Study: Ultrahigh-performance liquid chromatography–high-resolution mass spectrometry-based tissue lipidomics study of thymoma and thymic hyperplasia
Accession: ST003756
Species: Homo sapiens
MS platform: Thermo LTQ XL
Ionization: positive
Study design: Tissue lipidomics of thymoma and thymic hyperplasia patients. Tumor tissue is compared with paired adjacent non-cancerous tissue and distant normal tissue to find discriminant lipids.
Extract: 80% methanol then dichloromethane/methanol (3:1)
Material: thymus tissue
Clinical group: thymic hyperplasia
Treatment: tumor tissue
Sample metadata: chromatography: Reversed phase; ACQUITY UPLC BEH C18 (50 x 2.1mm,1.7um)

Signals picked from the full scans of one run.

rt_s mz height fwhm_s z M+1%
536 768.549 3.3e4 17 1 54
536 734.620 3.0e4 6 - -
536 761.639 2.1e4 20 1 34
536 730.539 1.1e4 16 - -
536 761.679 7.9e3 21 - -
536 429.282 7.5e3 9 - -
536 795.561 6.5e3 10 - -
536 760.867 6.1e3 11 2 92
536 760.193 4.9e3 13 - -
536 849.560 4.3e3 15 - -
537 760.493 2.6e4 16 - -
537 760.477 2.3e4 13 - -
537 760.682 2.3e4 18 1 43
537 760.446 1.9e4 10 1 58
537 734.440 9.1e3 5 - -
537 760.399 8.5e3 21 3 184
537 760.888 7.2e3 21 - -
537 764.608 6.1e3 6 - -
537 1162.849 5.0e3 15 - -
537 776.540 4.4e3 23 - -
537 760.233 4.3e3 10 - -
537 304.299 4.3e3 18 - -
537 194.060 4.2e3 7 - -
538 890.651 1.1e4 9 1 51
538 190.399 1.1e4 20 - -
538 760.925 8.7e3 16 - -
538 760.210 6.6e3 5 - -
538 761.245 6.1e3 7 - -
538 761.014 5.8e3 12 3 91
538 760.288 5.3e3 13 - -
538 761.099 4.8e3 13 - -
539 782.564 4.3e4 18 1 46
539 876.550 2.2e4 21 1 46
539 760.796 1.3e4 11 1 48
539 760.343 1.0e4 15 2 89
539 763.028 7.4e3 14 - -
539 760.295 6.5e3 6 2 135
539 760.962 6.2e3 12 - -
539 760.318 6.1e3 16 2 142
539 761.120 5.6e3 12 3 180
539 761.832 5.0e3 8 - -
539 820.618 4.7e3 6 - -
539 754.531 4.1e3 14 - -
540 761.515 2.4e4 10 1 28
540 190.148 2.4e4 19 2 14
540 763.609 1.6e4 10 - -
540 734.518 1.5e4 7 - -
540 760.327 7.5e3 10 2 116
540 798.538 7.3e3 12 - -
540 190.273 7.1e3 13 - -
540 810.464 7.1e3 9 - -
540 761.774 5.9e3 9 - -
540 810.742 5.9e3 11 - -
540 761.070 5.4e3 9 3 142
540 762.482 4.7e3 8 - -
540 198.704 4.3e3 16 - -
540 104.106 4.1e3 6 - -
540 762.721 4.0e3 15 - -
541 283.741 1.6e4 25 - -
541 760.896 1.0e4 8 2 70
541 760.272 7.6e3 10 1 73
541 760.906 7.0e3 15 2 109
541 760.240 6.9e3 9 - -
541 761.260 5.9e3 6 2 85
541 760.946 5.5e3 15 3 102
541 761.004 5.3e3 11 - -
541 196.740 5.3e3 11 - -
541 760.216 4.5e3 12 - -
541 315.388 4.1e3 7 - -
542 760.538 5.8e4 14 1 47
542 810.641 3.4e4 10 - -
542 810.561 2.5e4 6 - -
542 196.822 2.2e4 9 - -
542 760.691 2.1e4 16 - -
542 761.198 6.8e3 9 - -
542 761.418 6.1e3 7 3 82
542 965.868 6.1e3 7 - -
542 618.156 5.9e3 6 - -
542 196.251 5.8e3 12 - -
542 761.354 4.5e3 11 - -
542 761.040 4.0e3 11 3 157
543 760.509 2.8e4 15 - -
543 760.469 2.7e4 11 1 53
543 760.704 2.2e4 14 1 52
543 760.673 2.2e4 16 - -
543 564.532 2.1e4 16 1 30
543 794.567 2.1e4 12 1 55
543 761.498 1.6e4 10 1 42
543 760.454 1.4e4 15 - -
543 832.578 1.4e4 13 1 52
543 759.635 1.0e4 7 - -
543 794.840 9.1e3 23 - -
543 797.084 8.8e3 7 - -
543 429.276 7.4e3 6 - -
543 944.538 7.1e3 18 - -
543 760.334 6.6e3 7 2 106
543 771.571 5.7e3 13 2 97
543 196.901 5.5e3 12 - -
543 1142.257 4.6e3 8 - -
544 760.639 4.8e4 13 - -
544 761.628 3.2e4 13 1 32
544 273.493 1.5e4 20 - -
544 198.713 1.2e4 27 - -
544 202.652 1.1e4 16 - -
544 811.657 1.0e4 11 - -
544 760.826 7.4e3 9 - -
544 760.278 7.0e3 16 - -
544 761.282 6.1e3 10 - -
544 761.229 4.2e3 10 - -
545 811.567 2.1e4 12 1 22
545 745.602 2.0e4 12 1 25
545 760.424 1.3e4 18 1 51
545 760.742 1.3e4 16 - -
545 761.482 9.1e3 17 - -
545 761.428 7.9e3 12 - -
545 926.565 7.6e3 14 - -
545 760.260 6.5e3 17 - -
545 759.579 6.3e3 22 - -
545 202.903 5.5e3 15 - -
545 761.819 4.7e3 8 - -
546 786.565 1.8e4 18 - -
546 706.573 8.9e3 11 1 40
546 810.708 8.1e3 7 1 71
546 810.489 7.4e3 12 - -
546 848.554 7.3e3 22 - -
546 1010.532 4.6e3 17 - -
546 761.025 4.4e3 18 - -
546 760.877 4.4e3 8 2 108
547 810.507 8.0e3 12 - -
547 429.266 6.2e3 6 - -
547 618.142 4.8e3 5 - -
547 790.609 4.6e3 6 - -
547 744.598 4.9e4 10 - -
547 783.635 3.3e4 14 - -
547 796.618 2.5e4 14 - -
547 810.455 5.9e3 9 3 74
547 785.585 5.0e3 10 - -
547 810.752 4.8e3 14 - -
547 760.948 4.0e3 7 - -
547 617.509 3.9e3 11 - -
548 810.483 7.1e3 12 - -
549 811.646 1.2e4 6 - -
549 761.510 8.2e3 5 - -
549 810.696 8.1e3 14 1 50
549 734.606 8.0e3 9 - -
549 760.742 7.8e3 9 - -
549 786.517 6.0e3 9 - -
549 760.832 5.8e3 6 - -
549 125.070 5.1e3 10 - -
549 927.569 4.6e3 13 - -
550 786.672 8.9e3 13 - -
550 784.584 6.0e3 12 - -
550 655.467 4.3e3 10 - -
551 784.638 1.4e4 13 1 28
551 196.821 1.2e4 13 - -
551 797.621 1.2e4 16 1 27
551 702.542 8.0e3 11 1 43
551 761.496 5.6e3 4 - -
551 639.493 4.9e3 19 - -
551 751.544 4.2e3 21 - -
551 786.504 4.1e3 5 - -
552 761.626 1.3e4 9 - -
552 761.545 8.1e3 7 - -
552 932.619 4.6e3 15 1 60
553 609.526 7.1e3 11 - -
554 728.559 4.0e3 11 - -
555 550.553 6.5e3 14 1 51
555 746.567 6.4e3 13 - -
555 827.623 5.1e3 14 1 73
555 710.516 4.3e3 19 - -
556 636.555 1.1e4 13 1 39
556 582.579 4.9e3 11 - -
556 191.085 4.6e3 5 - -
557 809.650 1.9e4 18 - -
558 324.216 1.3e4 13 - -
558 862.627 6.4e3 15 1 59
558 568.565 6.0e3 19 1 35
558 150.112 4.7e3 10 - -
558 756.588 4.0e3 11 - -
559 566.549 6.5e4 12 1 27
559 429.404 6.0e4 16 - -
559 708.510 4.7e4 19 - -
559 104.106 1.1e4 12 - -
559 143.154 6.9e3 9 - -
560 782.602 5.1e3 13 - -
561 436.340 4.5e4 16 - -
561 117.138 1.7e4 22 - -
561 130.158 1.3e4 19 - -
561 572.486 4.2e3 10 - -
563 240.180 4.9e3 26 - -
564 788.584 6.0e3 5 - -
566 796.630 4.4e3 9 - -
567 198.708 7.1e3 11 - -
567 794.826 5.5e3 13 - -
567 875.574 5.4e3 19 - -
567 744.586 4.3e3 14 - -
567 374.361 4.3e3 18 - -
567 198.704 4.1e3 19 - -
568 786.556 4.6e4 9 1 46
568 786.649 3.9e4 20 1 48
